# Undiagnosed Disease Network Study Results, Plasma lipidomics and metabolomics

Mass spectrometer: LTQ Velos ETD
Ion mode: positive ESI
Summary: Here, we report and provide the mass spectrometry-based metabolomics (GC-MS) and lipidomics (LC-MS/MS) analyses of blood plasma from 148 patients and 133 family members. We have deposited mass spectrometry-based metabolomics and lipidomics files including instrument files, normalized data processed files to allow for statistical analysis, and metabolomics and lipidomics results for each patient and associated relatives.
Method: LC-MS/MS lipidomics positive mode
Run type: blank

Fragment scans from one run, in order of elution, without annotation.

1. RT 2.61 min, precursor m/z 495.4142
123.156 8
140.039 79
154.179 14
342.277 64
356.349 100
412.914 7
435.244 6
439.221 9
464.347 22
478.222 7

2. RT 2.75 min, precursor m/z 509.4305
123.069 3
153.946 32
356.177 100
357.212 8
368.943 2
426.920 3
453.295 2
465.014 2
478.377 29
479.368 4

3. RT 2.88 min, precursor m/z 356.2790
81.080 9
123.016 100
140.001 51
154.145 26
185.064 13
199.074 14
274.230 6
275.025 7
325.246 11
339.225 8

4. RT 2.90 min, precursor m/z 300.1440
152.177 9
164.870 12
184.099 22
188.193 9
199.869 13
240.790 12
241.789 13
277.067 21
283.091 47
300.142 100

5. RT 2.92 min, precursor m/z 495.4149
140.006 83
154.087 11
342.220 60
356.248 100
434.892 7
439.269 9
464.361 33
465.495 5
476.895 7
493.077 5

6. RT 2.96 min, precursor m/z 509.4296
123.029 2
154.062 29
356.215 100
357.267 2
426.926 3
478.349 26

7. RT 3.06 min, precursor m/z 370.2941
81.077 12
98.127 8
123.026 79
123.913 3
154.096 29
199.142 19
217.096 8
259.207 2
339.303 5
370.292 100

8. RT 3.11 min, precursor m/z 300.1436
132.983 18
188.080 29
200.025 82
205.089 35
215.126 17
240.951 27
242.127 42
243.155 52
282.162 100
283.159 96

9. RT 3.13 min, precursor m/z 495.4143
122.965 7
139.995 100
140.990 11
154.030 27
342.243 50
356.274 91
439.140 11
451.230 7
464.423 30
477.144 7

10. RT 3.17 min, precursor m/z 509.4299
123.025 4
154.052 30
154.997 2
356.222 100
357.222 5
424.943 2
426.876 4
478.317 31
479.335 3
490.764 1

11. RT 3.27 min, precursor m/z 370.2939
81.117 10
95.114 3
98.089 8
123.038 100
154.082 52
199.199 32
217.238 6
257.220 2
339.385 7
352.123 3

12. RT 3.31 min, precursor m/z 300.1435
106.012 39
215.000 17
239.988 47
241.959 21
282.258 100
283.219 73
284.155 85

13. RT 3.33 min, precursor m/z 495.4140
139.985 100
154.070 16
342.241 90
356.202 79
410.977 14
412.782 8
434.944 10
464.305 33
476.797 8
477.654 11

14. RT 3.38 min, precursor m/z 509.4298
123.105 2
154.084 17
356.317 57
357.295 2
369.213 1
426.990 1
450.909 1
477.812 1
478.419 14
509.426 100

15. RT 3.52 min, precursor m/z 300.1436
93.094 37
158.020 41
212.009 36
214.862 76
237.020 47
241.001 51
242.062 99
242.969 94
258.104 39
283.287 100

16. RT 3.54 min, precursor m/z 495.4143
123.029 9
140.033 71
154.141 19
342.272 47
356.292 100
434.958 12
436.311 7
437.184 12
464.221 45
477.023 11

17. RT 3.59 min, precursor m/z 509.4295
122.994 3
153.998 26
155.097 1
356.225 100
357.210 6
426.898 2
478.321 27
479.409 3
491.130 3
491.983 1

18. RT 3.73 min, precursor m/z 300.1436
114.131 6
137.938 9
199.104 13
214.924 23
219.963 18
240.995 30
241.912 8
262.746 6
282.306 49
283.214 100

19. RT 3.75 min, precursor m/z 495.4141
122.998 9
140.062 99
154.150 31
342.285 57
356.299 100
412.927 5
435.863 8
437.034 10
439.059 5
464.348 43

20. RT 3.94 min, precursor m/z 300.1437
81.010 29
198.996 27
200.148 29
214.876 34
240.950 82
242.217 23
242.962 23
257.128 46
282.241 43
283.342 100

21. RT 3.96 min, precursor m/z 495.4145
123.135 7
140.113 89
154.090 21
342.217 56
356.237 100
357.282 7
439.274 8
448.950 7
464.352 20
477.227 6

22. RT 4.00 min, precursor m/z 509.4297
123.109 3
154.055 32
155.021 1
338.374 1
356.252 100
357.322 2
426.987 2
478.337 36
479.498 2
490.945 2

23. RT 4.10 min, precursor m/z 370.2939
81.101 13
95.078 3
98.061 11
123.004 100
154.010 42
199.159 31
217.186 11
233.160 3
259.168 3
339.204 7

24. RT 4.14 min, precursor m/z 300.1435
126.058 19
168.011 61
200.148 26
239.952 13
240.798 19
242.841 18
256.976 48
258.326 42
282.118 13
283.139 100

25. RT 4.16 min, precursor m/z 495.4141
123.077 8
140.053 86
154.085 19
342.222 62
356.247 100
357.333 8
434.971 7
436.836 7
458.878 6
464.409 19

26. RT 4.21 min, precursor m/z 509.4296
123.066 4
154.065 27
155.043 1
356.211 100
357.096 5
391.261 1
478.339 27
479.439 2

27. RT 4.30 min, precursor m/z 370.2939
81.054 13
95.058 5
98.012 11
123.008 100
135.010 3
154.037 51
199.065 25
217.094 11
339.250 11
353.053 2

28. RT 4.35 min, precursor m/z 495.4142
140.028 100
154.137 22
342.356 64
356.239 97
378.959 9
435.028 11
436.998 9
459.015 9
464.393 26
477.355 9

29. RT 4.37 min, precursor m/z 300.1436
85.115 12
135.082 21
183.209 18
199.010 26
202.858 26
240.126 12
241.880 15
268.125 11
282.272 15
283.173 100

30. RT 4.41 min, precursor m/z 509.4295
123.049 3
154.044 28
356.219 100
357.317 3
478.337 30
479.416 2

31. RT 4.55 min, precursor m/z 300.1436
183.040 24
191.985 21
199.021 21
200.115 23
212.095 15
226.032 16
242.029 25
256.898 28
282.203 48
283.096 100

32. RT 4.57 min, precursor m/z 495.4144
123.064 6
140.031 87
154.118 15
342.182 64
343.186 11
356.203 100
357.259 7
436.957 13
464.343 35
477.333 13

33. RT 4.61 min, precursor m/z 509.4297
123.066 2
154.072 31
356.263 100
357.178 2
392.932 1
449.059 1
478.337 29
491.320 1

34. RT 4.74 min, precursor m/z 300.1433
168.187 30
194.236 52
200.244 60
226.237 68
233.112 31
241.177 41
242.005 100
253.139 45
256.918 54
282.288 81

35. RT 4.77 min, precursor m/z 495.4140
123.102 10
140.133 99
154.137 26
342.222 100
356.225 97
434.838 15
435.741 8
436.927 14
439.174 9
464.328 24

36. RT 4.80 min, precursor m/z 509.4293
122.980 3
154.039 32
338.276 2
356.210 100
357.086 2
449.001 1
450.866 1
478.321 28
479.341 1

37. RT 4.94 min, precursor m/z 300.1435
108.012 10
173.898 10
240.178 18
241.250 23
242.095 38
264.115 15
268.324 13
283.225 100
284.800 26
292.115 7

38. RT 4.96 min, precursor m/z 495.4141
140.030 100
154.042 16
342.302 63
343.218 8
356.311 85
436.964 8
464.412 37
465.395 8
477.132 11
478.317 6

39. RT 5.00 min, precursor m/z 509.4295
123.142 3
154.060 26
338.279 1
355.285 1
356.267 100
357.278 4
478.346 25
479.415 2
491.281 2

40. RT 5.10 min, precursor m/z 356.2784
98.129 7
123.005 100
140.008 98
154.076 24
185.185 7
199.039 17
217.025 13
296.713 16
325.257 12
338.133 11

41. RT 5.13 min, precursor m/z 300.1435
157.045 32
197.101 28
198.960 66
240.227 51
240.852 39
242.217 28
242.963 42
261.973 24
282.131 34
283.188 100

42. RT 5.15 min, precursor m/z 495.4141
123.036 9
140.093 88
154.203 11
342.220 63
356.260 100
357.293 7
410.712 7
412.920 10
437.006 7
464.427 32

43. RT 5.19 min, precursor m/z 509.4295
123.088 2
154.098 30
356.251 100
357.308 2
450.926 1
478.352 32
479.436 2

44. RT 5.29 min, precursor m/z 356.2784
81.054 8
98.053 8
123.141 100
140.118 90
185.197 7
199.071 11
217.105 7
296.971 7
325.015 9
338.399 13

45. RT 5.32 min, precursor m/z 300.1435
81.013 15
172.065 12
182.938 34
212.105 38
214.994 10
241.202 28
257.053 10
264.208 25
282.118 30
283.076 100

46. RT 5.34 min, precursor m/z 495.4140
123.072 8
140.011 100
154.115 17
342.171 78
356.280 92
357.199 18
434.768 7
436.970 13
464.294 37
476.988 11

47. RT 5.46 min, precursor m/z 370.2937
81.102 6
95.012 5
98.095 12
123.021 100
154.122 35
198.217 2
199.061 24
217.149 7
243.185 3
339.227 11

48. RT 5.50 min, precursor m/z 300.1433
120.954 24
199.026 51
199.879 16
241.138 100
242.214 36
254.878 45
259.087 66
276.736 16
281.710 47
283.287 66

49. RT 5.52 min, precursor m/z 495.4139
140.026 91
154.003 22
342.177 80
343.206 12
356.239 100
357.199 10
410.819 9
412.949 8
464.372 34
477.176 13

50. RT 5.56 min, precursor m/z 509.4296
123.076 3
154.099 30
356.258 100
357.153 2
426.916 1
478.363 31
491.454 2

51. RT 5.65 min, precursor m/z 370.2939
98.046 9
123.012 100
149.003 3
154.086 42
161.112 3
162.162 2
199.032 32
217.193 9
339.288 9
353.161 3

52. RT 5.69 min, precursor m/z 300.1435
185.172 17
199.099 28
200.064 31
240.176 37
242.105 32
243.258 16
258.135 16
272.195 18
282.180 92
283.078 100

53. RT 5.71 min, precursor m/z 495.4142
140.088 81
154.111 27
342.291 99
343.288 12
356.302 100
411.029 8
437.167 12
439.315 12
464.429 29
477.345 10

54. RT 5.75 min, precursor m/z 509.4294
123.044 3
154.034 27
356.212 100
357.196 2
478.318 29
479.457 1
491.209 2

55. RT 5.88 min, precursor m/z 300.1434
103.001 11
123.023 18
185.194 14
199.121 21
227.934 11
241.019 36
242.104 33
257.016 49
282.087 64
283.131 100

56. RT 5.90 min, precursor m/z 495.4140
140.028 41
154.109 9
342.327 34
356.271 40
413.021 4
434.882 4
464.378 14
465.418 3
477.193 4
495.407 100

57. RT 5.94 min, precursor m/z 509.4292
123.083 2
154.094 28
356.251 100
357.267 2
478.336 28

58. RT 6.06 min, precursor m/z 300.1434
85.064 18
126.147 10
156.156 17
197.158 10
200.205 29
240.050 8
241.227 54
255.186 10
282.281 26
283.189 100

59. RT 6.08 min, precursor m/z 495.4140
140.152 100
141.123 7
154.129 17
342.279 93
356.252 89
357.293 7
436.858 7
439.131 7
464.284 38
465.438 7

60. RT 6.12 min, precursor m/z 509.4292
123.057 3
154.056 33
338.226 1
356.195 100
478.366 30
490.731 1
491.443 1

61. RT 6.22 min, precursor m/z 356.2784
95.037 6
123.020 83
140.057 100
154.092 28
267.158 4
297.232 8
299.140 4
315.169 4
339.337 6
356.283 86

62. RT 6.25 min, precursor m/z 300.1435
164.999 21
180.807 16
190.087 21
229.188 17
241.100 32
245.122 30
254.234 27
270.222 20
282.252 31
283.280 100

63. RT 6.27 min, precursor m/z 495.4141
140.079 82
342.216 80
356.190 100
410.884 6
437.084 8
439.202 11
464.397 40
477.324 11
478.261 7
487.179 6

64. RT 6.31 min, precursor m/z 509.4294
123.052 3
154.083 29
356.285 100
357.200 2
424.783 1
478.394 29
491.435 1

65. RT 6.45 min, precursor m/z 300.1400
80.958 54
98.081 30
193.005 26
200.063 63
214.820 39
240.026 61
254.202 39
258.143 41
282.274 77
283.217 100

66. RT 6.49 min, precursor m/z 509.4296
123.094 2
154.073 24
356.218 100
357.276 2
448.980 1
478.320 23
491.308 1

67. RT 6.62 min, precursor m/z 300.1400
80.927 52
172.180 100
180.113 54
199.164 47
200.149 74
240.149 47
241.154 52
241.952 29
258.010 31
283.221 77

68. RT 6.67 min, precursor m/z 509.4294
122.997 4
154.044 30
356.241 100
357.324 2
449.153 2
451.120 1
478.412 26
491.382 2

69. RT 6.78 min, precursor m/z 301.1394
129.050 9
215.093 28
217.095 14
218.171 9
240.166 100
241.004 19
242.062 7
245.130 13
283.265 11
284.200 16

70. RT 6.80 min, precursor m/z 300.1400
81.040 21
126.090 22
138.957 20
188.152 19
200.147 23
240.021 24
242.018 23
258.220 14
282.221 12
283.200 100

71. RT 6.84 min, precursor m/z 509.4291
123.088 3
154.076 31
356.270 100
357.155 3
424.879 1
449.153 1
451.099 1
478.342 35
491.222 2
492.238 1

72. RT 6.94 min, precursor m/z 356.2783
140.101 100
199.221 9
217.141 7
296.994 16
299.257 8
300.296 15
310.279 7
325.379 12
338.320 8
339.321 36

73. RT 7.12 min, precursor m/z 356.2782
98.090 13
122.988 100
140.002 85
154.119 18
199.084 9
275.055 9
296.702 16
325.244 14
338.224 20
339.264 21

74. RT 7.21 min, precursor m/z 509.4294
123.056 3
154.061 27
356.167 100
357.136 3
423.832 1
448.932 2
450.820 1
478.265 22
479.236 2
491.294 1

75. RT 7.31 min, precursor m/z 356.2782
81.110 23
122.986 100
124.004 8
140.085 70
154.069 20
180.901 7
199.101 15
311.370 7
338.307 12
339.228 7

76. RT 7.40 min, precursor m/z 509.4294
123.108 2
154.059 31
327.190 1
356.244 100
357.310 2
424.031 1
424.972 2
449.204 2
478.407 29
491.347 2

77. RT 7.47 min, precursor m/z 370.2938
95.127 4
98.021 9
123.036 100
134.933 4
154.051 35
161.105 4
199.069 25
217.022 11
257.234 4
339.299 6

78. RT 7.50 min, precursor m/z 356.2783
98.137 13
123.088 100
140.113 95
154.161 51
199.131 12
217.255 10
297.154 10
321.110 12
338.241 22
339.342 15

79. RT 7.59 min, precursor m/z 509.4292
123.004 3
154.088 30
338.352 1
356.289 100
357.275 8
426.914 1
449.294 5
478.476 26
479.327 2
491.547 1

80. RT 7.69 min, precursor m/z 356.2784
123.058 100
140.141 75
154.133 16
185.211 14
199.242 13
268.092 8
297.073 8
299.124 9
338.401 7
339.297 24

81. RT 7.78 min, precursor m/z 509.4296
123.067 3
154.057 31
155.073 2
356.179 100
357.209 4
449.137 3
450.488 2
478.352 28
479.366 2
491.407 3

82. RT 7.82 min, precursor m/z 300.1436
114.105 22
153.172 17
183.158 23
207.986 28
212.232 28
240.874 100
242.116 84
244.087 41
255.277 16
283.226 94

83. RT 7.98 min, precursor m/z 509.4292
154.050 20
356.297 65
357.300 4
425.020 1
449.172 3
451.332 1
478.401 16
479.443 1
491.436 3
509.432 100

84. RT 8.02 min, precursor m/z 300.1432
138.023 18
199.129 66
219.022 15
240.264 14
241.300 61
242.122 28
257.028 10
270.049 9
282.198 45
283.336 100

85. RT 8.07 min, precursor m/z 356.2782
123.022 100
128.898 5
140.042 88
154.122 17
199.210 13
298.976 18
310.334 5
338.341 11
339.317 11
356.275 82

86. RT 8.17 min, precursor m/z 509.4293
123.063 2
154.040 24
356.283 100
357.277 3
449.142 3
451.136 3
478.371 24
479.435 2
491.528 4

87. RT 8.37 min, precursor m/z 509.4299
122.996 3
154.044 26
338.236 1
356.226 100
357.289 2
423.803 1
449.027 1
450.791 1
478.324 32
491.208 3

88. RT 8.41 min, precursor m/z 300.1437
114.126 14
125.976 75
144.844 35
148.049 17
163.204 11
240.172 14
242.043 10
247.272 12
282.246 57
283.224 100

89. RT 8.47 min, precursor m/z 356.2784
81.066 14
95.107 9
98.134 13
123.005 94
140.061 100
154.144 35
199.098 16
338.238 11
339.237 24
356.273 85

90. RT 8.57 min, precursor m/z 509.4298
123.051 4
154.089 26
356.256 100
357.308 6
369.013 1
424.019 1
450.913 2
478.385 31
479.391 3
491.385 2

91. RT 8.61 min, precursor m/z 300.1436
80.977 5
168.169 7
240.937 11
242.011 36
242.934 7
257.040 13
264.150 15
272.228 6
282.326 63
283.129 100

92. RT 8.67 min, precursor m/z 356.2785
123.062 100
140.056 81
154.132 18
199.107 18
249.281 5
267.916 11
269.105 10
311.350 7
315.191 5
339.292 4

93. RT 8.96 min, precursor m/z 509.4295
123.058 3
154.092 33
155.097 2
356.285 100
357.236 5
424.927 3
427.173 2
478.437 31
479.428 4
491.480 3

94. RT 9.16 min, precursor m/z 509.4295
123.038 3
154.039 26
356.274 100
357.317 8
423.911 2
449.174 2
451.112 4
478.345 28
491.350 2
492.312 2

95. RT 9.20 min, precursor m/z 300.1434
108.069 51
118.087 32
164.875 59
215.050 52
219.801 37
227.071 35
241.842 100
264.223 25
265.074 44
283.305 76

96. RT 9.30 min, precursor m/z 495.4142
123.111 20
140.102 97
154.099 15
342.325 46
342.965 8
356.367 100
410.859 10
436.858 9
464.443 33
478.272 18

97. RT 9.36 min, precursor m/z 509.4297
123.065 2
154.064 28
356.198 100
357.300 6
426.825 2
449.049 2
450.762 2
478.336 20
479.421 4
491.416 3

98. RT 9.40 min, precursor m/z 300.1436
80.966 24
147.101 25
184.076 13
214.757 16
240.047 59
240.920 37
242.847 13
257.887 49
282.139 17
283.211 100

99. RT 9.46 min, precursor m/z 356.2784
81.046 11
122.988 100
123.835 7
140.070 73
154.031 27
185.059 10
199.058 34
264.192 8
298.164 7
338.272 12

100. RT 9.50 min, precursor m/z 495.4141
140.006 100
154.119 27
342.335 78
356.257 90
409.936 11
436.157 12
437.073 13
439.394 12
464.405 35
477.285 26

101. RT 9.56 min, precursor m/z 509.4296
154.090 21
154.995 2
356.277 61
357.261 3
449.076 1
450.127 1
451.056 2
478.358 14
479.420 2
509.430 100

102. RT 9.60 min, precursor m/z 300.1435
83.012 32
107.897 26
145.192 23
172.078 29
226.052 23
240.115 44
240.934 34
243.153 27
282.138 100
283.329 83

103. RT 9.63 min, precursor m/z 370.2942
81.066 9
98.103 7
123.012 67
154.086 31
199.161 28
217.145 7
243.202 4
339.277 6
352.367 4
370.290 100

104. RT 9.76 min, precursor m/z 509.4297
123.099 3
154.077 34
356.240 100
357.253 6
423.986 2
449.331 3
478.381 25
479.415 3
491.163 3
492.501 2

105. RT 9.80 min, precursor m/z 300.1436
108.076 7
159.180 23
182.111 9
197.166 9
214.959 10
225.252 14
242.066 41
258.179 25
282.235 53
283.205 100

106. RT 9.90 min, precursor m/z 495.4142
123.163 9
140.016 100
154.127 18
342.248 45
356.212 95
439.139 12
450.815 9
464.342 48
465.699 10
477.467 15

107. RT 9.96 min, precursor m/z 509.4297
123.064 3
154.059 29
356.237 100
357.209 5
449.050 3
449.864 2
450.969 1
478.422 23
479.345 1
491.664 2

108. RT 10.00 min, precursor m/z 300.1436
112.007 7
163.825 30
181.044 5
200.033 8
214.923 11
228.070 11
243.046 5
245.231 21
283.220 100
286.120 7

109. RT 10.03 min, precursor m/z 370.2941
81.114 11
95.056 6
98.091 11
123.069 100
154.038 39
199.080 32
203.197 5
217.116 9
311.278 4
339.251 10

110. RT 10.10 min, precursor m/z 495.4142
140.012 91
154.041 20
342.233 73
356.188 100
410.794 11
435.190 14
439.137 17
464.187 36
477.327 19
478.266 19

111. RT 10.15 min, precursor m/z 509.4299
122.947 4
154.030 28
356.183 100
357.196 4
423.824 1
426.768 1
449.230 2
478.349 27
479.327 4
491.275 2

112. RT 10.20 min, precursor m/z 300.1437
89.045 10
107.958 7
113.996 22
140.159 6
164.143 10
198.996 6
200.249 8
243.010 12
282.167 11
283.215 100

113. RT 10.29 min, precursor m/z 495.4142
139.972 67
153.968 20
342.208 64
356.289 100
409.847 13
410.856 11
436.790 16
439.264 12
464.296 25
477.480 13

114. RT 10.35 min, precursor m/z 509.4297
123.102 2
154.047 27
356.199 100
357.183 4
423.719 2
424.863 2
450.516 3
478.338 27
479.370 3
491.016 3

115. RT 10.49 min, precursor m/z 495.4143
140.029 93
342.265 63
355.174 16
356.234 100
410.853 12
437.069 23
439.157 26
464.363 37
477.346 19
478.428 23

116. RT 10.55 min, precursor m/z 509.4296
123.073 4
154.037 35
356.261 100
426.982 2
449.175 2
450.104 2
451.139 2
478.357 30
491.316 2
492.273 2

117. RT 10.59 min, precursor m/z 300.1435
108.026 32
130.029 31
137.027 12
214.929 12
218.891 16
240.133 34
241.987 29
257.112 18
264.289 21
283.226 100

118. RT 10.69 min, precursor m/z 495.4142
140.118 100
154.122 19
342.244 84
356.332 76
410.957 14
437.092 13
439.281 13
464.409 29
477.251 23
478.372 29
